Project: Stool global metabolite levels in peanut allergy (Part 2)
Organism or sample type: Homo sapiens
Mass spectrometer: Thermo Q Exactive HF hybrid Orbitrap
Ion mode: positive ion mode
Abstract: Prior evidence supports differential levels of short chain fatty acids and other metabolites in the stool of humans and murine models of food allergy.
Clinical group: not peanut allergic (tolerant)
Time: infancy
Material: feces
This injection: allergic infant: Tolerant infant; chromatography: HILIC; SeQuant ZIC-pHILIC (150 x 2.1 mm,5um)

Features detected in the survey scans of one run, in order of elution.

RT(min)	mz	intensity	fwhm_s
3.70	208.097	1.8e5	18
3.70	142.123	1.5e5	15
3.70	236.093	1.4e5	22
3.70	399.168	1.4e5	30
3.70	341.188	1.3e5	21
3.70	359.227	1.2e5	19
3.70	136.076	1.2e5	24
3.73	249.126	3.3e5	25
3.73	185.129	3.3e5	20
3.73	318.190	1.7e5	16
3.73	164.067	1.3e5	18
3.73	146.981	1.3e5	19
3.73	236.184	1.2e5	24
3.73	505.200	1.2e5	14
3.76	323.161	4.9e5	26
3.76	229.155	4.2e5	32
3.76	165.048	3.6e5	17
3.76	249.127	3.4e5	29
3.76	288.156	3.1e5	17
3.76	305.187	2.7e5	6
3.76	247.166	2.2e5	24
3.76	399.172	1.6e5	16
3.76	155.118	1.6e5	14
3.76	302.208	1.5e5	8
3.76	228.124	1.5e5	12
3.76	200.092	1.4e5	19
3.76	164.071	1.4e5	23
3.76	281.151	1.4e5	27
3.76	326.206	1.3e5	20
3.76	375.189	1.2e5	17
3.79	206.085	6.5e5	23
3.79	142.087	3.0e5	17
3.79	271.166	2.9e5	12
3.79	186.113	2.9e5	19
3.79	86.097	2.0e5	7
3.79	210.124	1.9e5	23
3.79	152.017	1.6e5	6
3.79	339.204	1.6e5	18
3.79	226.107	1.5e5	22
3.79	139.018	1.4e5	19
